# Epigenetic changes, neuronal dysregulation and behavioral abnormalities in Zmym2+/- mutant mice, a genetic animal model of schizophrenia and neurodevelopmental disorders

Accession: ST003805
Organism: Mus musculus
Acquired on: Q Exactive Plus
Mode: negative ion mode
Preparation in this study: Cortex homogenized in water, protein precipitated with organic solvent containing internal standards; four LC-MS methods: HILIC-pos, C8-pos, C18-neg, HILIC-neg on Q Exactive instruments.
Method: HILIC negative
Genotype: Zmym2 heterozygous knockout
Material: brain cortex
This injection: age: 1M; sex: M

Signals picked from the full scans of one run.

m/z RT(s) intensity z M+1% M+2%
121.030 235 2.1e5 - - -
119.947 235 2.0e5 - - -
143.035 235 1.4e5 - - -
310.903 235 5.4e5 - - -
73.030 235 4.1e5 - - -
246.941 235 2.9e5 - - -
94.981 235 3.1e5 - - -
135.032 235 1.2e5 - - -
123.992 235 1.2e6 - - -
130.040 235 8.1e5 - - -
229.008 235 1.3e5 - - -
370.869 235 1.3e5 - - -
185.994 236 9.6e5 1 6 28
300.040 236 2.9e5 1 16 -
83.014 236 2.4e5 - - -
208.985 236 2.0e5 - - -
158.912 236 5.6e5 - - -
97.988 236 5.1e5 - - -
99.009 236 4.5e5 - - -
302.001 236 2.6e5 - - -
279.060 236 1.1e6 1 11 -
210.039 236 2.7e5 - - -
95.997 236 2.1e5 - - -
150.017 236 1.9e5 - - -
124.999 236 1.3e6 - - -
160.912 236 5.0e5 - - -
213.013 237 9.5e5 - - -
73.030 237 5.8e5 - - -
282.071 237 2.9e5 - - -
275.032 237 1.7e5 - - -
183.024 237 5.7e5 - - -
140.018 237 3.3e5 - - -
130.023 237 3.3e5 - - -
118.993 237 2.2e5 - - -
155.010 237 7.2e5 - - -
76.970 237 7.1e5 - - -
103.040 237 4.7e5 1 7 -
149.046 237 3.9e5 - - -
124.999 238 1.4e6 - - -
75.009 238 1.2e5 - - -
123.992 238 1.3e6 - - -
127.051 238 3.3e5 - - -
152.996 238 5.3e5 - - -
213.997 238 1.8e5 - - -
302.055 238 1.6e5 - - -
216.024 238 1.3e5 - - -
263.058 238 1.1e5 - - -
94.981 239 5.7e5 - - -
185.013 239 5.6e5 1 6 -
111.009 239 2.1e5 - - -
169.062 239 1.5e5 - - -
255.060 239 1.1e5 - - -
136.937 239 1.5e5 - - -
99.009 239 1.3e6 1 5 -
217.083 239 7.7e5 - - -
97.988 239 5.8e5 - - -
116.035 239 5.4e5 1 4 -
307.115 239 2.9e5 - - -
85.030 239 1.4e6 - - -
253.131 239 2.7e5 1 17 -
183.987 239 2.6e5 - - -
231.024 239 2.3e5 - - -
155.992 239 1.9e5 - - -
412.310 239 1.1e5 - - -
98.025 240 2.5e5 - - -
147.030 240 1.9e5 - - -
168.078 240 1.2e5 - - -
101.024 240 5.4e5 - - -
183.018 240 1.1e5 - - -
365.136 241 3.0e5 1 23 -
124.007 241 1.4e6 - - -
411.306 241 3.7e5 - - -
75.009 241 2.4e5 - - -
199.073 242 2.6e5 1 9 -
134.046 242 1.7e5 - - -
127.999 242 1.3e5 - - -
90.986 242 1.1e5 - - -
333.050 242 1.1e6 1 10 3
173.009 242 8.4e5 - - -
97.988 242 5.0e5 1 5 -
154.062 242 4.9e5 - - -
155.083 242 1.2e5 - - -
76.970 242 7.3e5 - - -
122.976 242 2.1e5 - - -
72.009 243 4.0e5 - - -
272.087 243 1.6e5 - - -
98.025 243 1.3e5 - - -
127.999 243 1.7e5 - - -
124.999 243 1.4e6 - - -
189.013 243 6.8e5 1 4 -
142.999 243 2.2e5 - - -
186.039 244 5.9e5 1 7 -
137.036 244 3.9e5 - - -
93.046 244 2.9e5 - - -
161.994 244 2.0e5 - - -
105.019 244 5.5e5 - - -
106.981 244 1.5e5 - - -
76.970 244 7.5e5 - - -
123.992 244 1.2e6 - - -
173.057 244 3.1e5 - - -
179.056 244 2.7e5 1 9 -
73.030 244 2.4e5 - - -
280.104 244 1.5e5 1 17 -
162.041 244 1.2e5 - - -
136.937 245 1.3e5 - - -
128.035 245 3.3e5 - - -
132.030 245 1.4e5 - - -
146.966 245 7.7e5 - - -
97.988 245 5.6e5 - - -
73.030 245 2.7e5 - - -
168.963 246 1.2e6 - - -
334.126 246 2.9e5 1 14 -
122.976 246 2.4e5 - - -
321.064 246 1.3e5 1 17 -
124.999 246 1.4e6 - - -
103.004 246 1.3e6 - - -
176.043 247 3.6e5 - - -
211.002 247 2.7e5 - - -
123.992 247 1.2e6 - - -
188.971 248 1.6e5 - - -
149.046 248 1.5e5 - - -
144.030 248 1.5e5 - - -
76.970 248 7.0e5 - - -
152.996 248 1.1e5 - - -
176.043 248 3.5e5 - - -
94.981 249 6.5e5 - - -
97.988 249 5.1e5 - - -
189.997 249 2.6e5 - - -
239.115 249 1.7e5 1 16 -
248.003 249 6.5e5 1 7 -
383.115 249 1.6e5 - - -
187.982 250 5.3e5 - - -
378.105 250 1.1e5 - - -
230.115 250 1.7e5 - - -
349.040 250 1.2e5 1 21 -
98.025 251 1.6e5 - - -
123.992 251 1.1e6 - - -
129.019 251 8.5e5 - - -
73.030 251 2.9e5 - - -
124.999 251 1.3e6 - - -
104.007 251 4.2e5 - - -
101.024 251 4.1e5 - - -
74.025 251 2.1e5 - - -
124.007 252 5.5e5 - - -
469.101 252 3.7e5 - - -
261.029 252 1.6e5 - - -
450.094 252 5.9e5 - - -
483.117 252 2.1e5 - - -
123.992 252 1.1e6 - - -
136.937 252 1.1e5 - - -
174.041 253 1.0e6 - - -
87.009 253 4.3e5 - - -
114.020 253 3.9e5 - - -
452.094 253 3.7e5 - - -
117.019 253 7.4e5 - - -
97.988 253 4.9e5 - - -
266.088 253 2.0e5 1 16 -
321.044 254 3.2e5 - - -
74.025 254 1.4e5 - - -
123.992 254 1.1e6 - - -
72.993 254 2.6e5 - - -
143.992 254 2.2e5 - - -
87.009 255 1.1e6 - - -
222.012 255 1.1e5 - - -
135.034 255 6.6e5 - - -
221.011 255 2.3e5 - - -
95.997 255 2.1e5 - - -
117.019 255 1.2e6 - - -
72.993 255 3.7e5 - - -
76.012 255 3.2e5 - - -
294.053 256 7.9e5 1 25 -
181.051 256 3.9e5 1 16 -
170.046 256 3.0e5 - - -
321.019 256 1.2e5 - - -
279.053 256 1.1e5 - - -
380.089 256 1.1e5 - - -
117.019 257 1.3e6 1 7 -
87.009 257 1.2e6 - - -
71.014 257 1.0e6 - - -
217.033 257 8.2e5 - - -
381.085 257 4.0e5 - - -
72.993 257 3.7e5 - - -
157.012 257 3.6e5 - - -
97.988 257 5.0e5 - - -
77.013 257 1.3e5 - - -
239.015 257 1.7e5 - - -
129.019 257 1.8e5 - - -
73.030 258 2.7e5 - - -
131.083 258 4.9e5 - - -
95.997 258 1.8e5 - - -
201.997 258 1.5e5 - - -
87.009 259 1.3e6 1 4 -
135.026 259 5.7e5 - - -
97.988 259 4.7e5 - - -
330.081 260 1.1e5 - - -
390.102 260 1.8e5 - - -
290.088 260 1.6e5 - - -
210.039 260 1.2e5 - - -
87.009 261 1.4e6 - - -
170.046 261 4.8e5 1 7 -
